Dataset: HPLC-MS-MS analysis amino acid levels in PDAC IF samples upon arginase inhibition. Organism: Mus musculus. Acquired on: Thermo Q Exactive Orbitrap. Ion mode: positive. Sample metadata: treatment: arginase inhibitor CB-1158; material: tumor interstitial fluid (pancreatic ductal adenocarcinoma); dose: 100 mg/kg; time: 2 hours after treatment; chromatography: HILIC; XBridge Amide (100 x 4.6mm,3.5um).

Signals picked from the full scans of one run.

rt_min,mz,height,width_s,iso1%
6.78,446.2586,2.0e5,6,-
6.78,111.0916,2.0e5,41,-
6.78,274.1644,1.9e5,6,-
6.78,126.0661,1.9e5,7,-
6.78,451.2141,1.5e5,6,-
6.78,230.9162,1.4e5,6,-
6.78,197.9602,1.4e5,7,-
6.78,266.1383,1.1e5,6,-
6.78,238.9869,1.1e5,9,-
6.78,214.9424,1.1e5,6,-
6.78,146.1173,9.5e4,16,-
6.78,490.2849,9.3e4,7,-
6.78,242.1131,8.8e4,7,-
6.78,232.9132,8.7e4,6,-
6.78,196.0959,8.6e4,10,-
6.78,137.0274,8.5e4,10,-
6.78,104.1069,8.3e4,33,-
6.78,189.8897,6.5e4,6,-
6.78,261.1306,6.0e4,11,-
6.78,154.0861,5.3e4,19,-
6.78,73.0760,4.6e4,41,-
6.78,207.1238,4.6e4,7,-
6.78,98.0963,4.3e4,4,-
6.78,141.1021,4.1e4,62,-
6.78,215.9830,3.4e4,6,-
6.81,210.1333,1.9e5,10,-
6.81,287.1959,8.8e4,7,-
6.81,138.1276,4.6e4,19,-
6.81,271.0923,3.8e4,6,-
6.83,198.0102,5.3e5,12,-
6.83,240.1015,3.6e5,9,14
6.83,209.9868,2.4e5,12,-
6.83,156.9837,2.4e5,11,-
6.83,211.9839,1.5e5,12,-
6.83,200.0074,1.4e5,15,-
6.83,402.2323,1.4e5,8,-
6.83,168.9604,1.1e5,9,-
6.83,150.1178,8.0e4,12,-
6.83,170.9576,7.5e4,11,-
6.83,158.9806,7.0e4,9,-
6.83,298.1139,6.8e4,10,-
6.83,218.0818,6.1e4,8,-
6.83,182.0479,4.7e4,11,-
6.83,191.1323,4.7e4,6,-
6.83,181.0524,3.9e4,8,-
6.85,113.1072,2.7e5,54,-
6.85,194.0094,5.2e4,21,-
6.85,263.1386,4.6e4,9,-
6.88,116.1069,3.1e5,8,-
6.88,244.1540,1.9e5,11,11
6.88,150.1187,1.1e5,11,-
6.91,358.2063,8.9e4,8,-
6.91,259.1033,5.6e4,11,-
6.91,151.1094,4.9e4,12,-
6.94,112.0504,5.1e5,11,4
6.94,228.0976,2.5e5,9,11
6.94,150.1064,1.1e5,11,-
6.96,411.1169,1.0e5,8,-
6.96,271.0742,3.8e4,8,-
6.99,314.1803,8.0e4,11,-
7.01,338.0495,2.5e5,14,-
7.01,177.0433,2.3e5,13,-
7.01,179.0403,2.1e5,13,-
7.01,340.0464,1.8e5,14,-
7.01,336.0524,1.5e5,14,-
7.01,173.0807,1.3e5,9,-
7.01,285.0465,9.7e4,13,-
7.01,283.0495,7.3e4,13,-
7.01,233.1522,6.9e4,9,-
7.01,342.0436,6.7e4,13,-
7.01,287.0435,6.0e4,13,-
7.01,102.1276,4.3e4,8,-
7.01,88.0635,3.2e4,14,-
7.04,166.0857,6.6e5,9,-
7.04,232.1444,8.4e4,6,-
7.04,232.1383,4.3e4,8,-
7.06,130.0498,7.7e5,15,5
7.06,158.0810,2.7e5,19,-
7.06,135.0665,1.6e5,16,-
7.06,120.0686,1.5e5,22,-
7.06,171.0763,1.2e5,13,-
7.06,173.0918,1.2e5,14,-
7.06,201.1117,1.0e5,28,-
7.06,364.1956,9.3e4,13,-
7.06,160.0963,3.8e4,24,-
7.06,167.0814,3.7e4,21,-
7.06,159.0510,3.5e4,8,-
7.09,144.0654,4.1e5,16,-
7.09,190.1070,3.3e5,12,-
7.09,147.0762,3.2e5,16,-
7.09,246.1698,1.9e5,9,-
7.09,191.0481,1.8e5,6,-
7.09,270.1543,1.6e5,7,-
7.09,148.0602,1.4e5,9,-
7.09,222.0967,9.2e4,16,-
7.09,260.1855,7.9e4,9,-
7.09,204.0865,7.9e4,17,-
7.09,185.1279,4.9e4,13,-
7.09,189.0867,4.2e4,9,-
7.09,125.0759,3.9e4,11,-
7.09,140.0703,3.3e4,19,-
7.11,79.9896,8.5e5,4,-
7.11,276.1801,6.7e5,9,13
7.11,74.0964,5.5e5,63,-
7.11,134.0269,4.2e5,7,-
7.11,138.0428,3.0e5,6,-
7.11,200.0847,2.0e5,7,-
7.11,133.1172,1.9e5,9,-
7.11,159.0763,1.8e5,16,-
7.11,60.0639,1.7e5,30,-
7.11,219.0792,1.6e5,7,-
7.11,106.0861,1.6e5,38,-
7.11,185.1644,1.5e5,16,-
7.11,270.0847,1.2e5,6,-
7.11,130.0614,1.0e5,7,-
7.11,169.0607,9.9e4,14,-
7.11,153.0405,7.5e4,8,-
7.11,126.0661,7.2e4,9,-
7.11,253.1280,7.1e4,7,-
7.11,138.0547,5.5e4,17,-
7.11,186.0756,5.0e4,9,-
7.11,186.1120,4.9e4,34,-
7.11,168.0652,4.8e4,19,-
7.11,135.0875,4.6e4,15,-
7.11,186.0581,4.2e4,6,-
7.11,154.0719,4.1e4,6,-
7.11,106.0497,3.6e4,15,-
7.11,176.0376,3.3e4,9,-
7.11,188.0915,3.2e4,9,-
7.11,256.1176,3.2e4,8,-
7.11,164.1282,3.2e4,6,-
7.14,146.0599,4.7e5,10,-
7.14,160.0754,1.7e5,9,-
7.14,385.3162,1.3e5,7,-
7.14,275.1096,1.3e5,6,-
7.14,281.0086,1.3e5,7,-
7.14,177.1017,1.2e5,11,-
7.14,219.1223,8.7e4,19,-
7.14,143.0725,7.8e4,6,-
7.14,332.0957,7.6e4,6,-
7.14,60.0576,4.6e4,7,-
7.14,149.0709,4.3e4,21,-
7.14,183.0761,4.3e4,10,-
7.14,260.1489,4.0e4,6,-
7.14,300.2011,3.7e4,14,-
7.16,159.0915,4.4e5,11,-
7.16,402.2113,4.2e5,6,-
7.16,155.0869,3.9e5,15,-
7.16,144.0805,3.5e5,11,-
7.16,265.0344,3.5e5,10,-
7.16,132.0809,3.4e5,8,-
7.16,206.0946,2.6e5,8,-
7.16,303.0645,2.3e5,8,-
7.16,262.2007,2.0e5,27,-
7.16,218.1862,1.6e5,7,-
7.16,246.2060,1.6e5,31,-
7.16,289.1865,1.5e5,6,-
7.16,170.0600,1.5e5,7,-
7.16,454.7435,1.2e5,7,-
7.16,174.1126,1.1e5,17,-
7.16,322.9930,9.0e4,7,-
7.16,213.9339,8.8e4,33,-
7.16,371.3006,8.5e4,8,-
7.16,120.9661,8.0e4,6,-
7.16,238.9867,6.3e4,28,-
7.16,168.1228,4.5e4,9,-
7.18,130.0650,7.1e5,11,11
7.18,166.0803,6.4e5,7,-
7.18,111.0809,5.8e5,8,-
7.18,178.1174,5.8e5,8,-
7.18,217.1396,5.7e5,8,-
7.18,243.0527,5.5e5,11,-
7.18,166.0787,5.1e5,8,-
7.18,132.0955,4.4e5,7,-
7.18,118.0649,4.1e5,10,-
7.18,158.0897,3.6e5,8,-
7.18,190.9961,3.5e5,10,-
7.18,140.0792,3.4e5,8,-
7.18,174.1065,3.3e5,8,-
7.18,152.1074,3.1e5,8,-
7.18,167.0834,2.7e5,8,-
7.18,209.1016,2.7e5,8,-
7.18,207.1122,2.6e5,8,-
7.18,128.1073,2.5e5,13,-
7.18,249.0606,2.5e5,7,-
7.18,199.1162,2.2e5,10,-
7.18,278.1705,2.2e5,8,-
7.18,114.0724,2.2e5,8,-
7.18,274.0812,2.2e5,8,-
7.18,149.0595,2.1e5,8,-
7.18,166.0765,2.0e5,7,-
7.18,264.0539,1.8e5,7,-
7.18,190.0860,1.7e5,8,-
7.18,177.1196,1.5e5,8,-
7.18,166.1652,1.4e5,8,-
7.18,231.1336,1.3e5,7,-
7.18,210.0494,1.2e5,8,-
7.18,166.0610,1.1e5,8,-
7.18,338.9668,9.8e4,7,-
7.18,197.9600,8.5e4,37,-
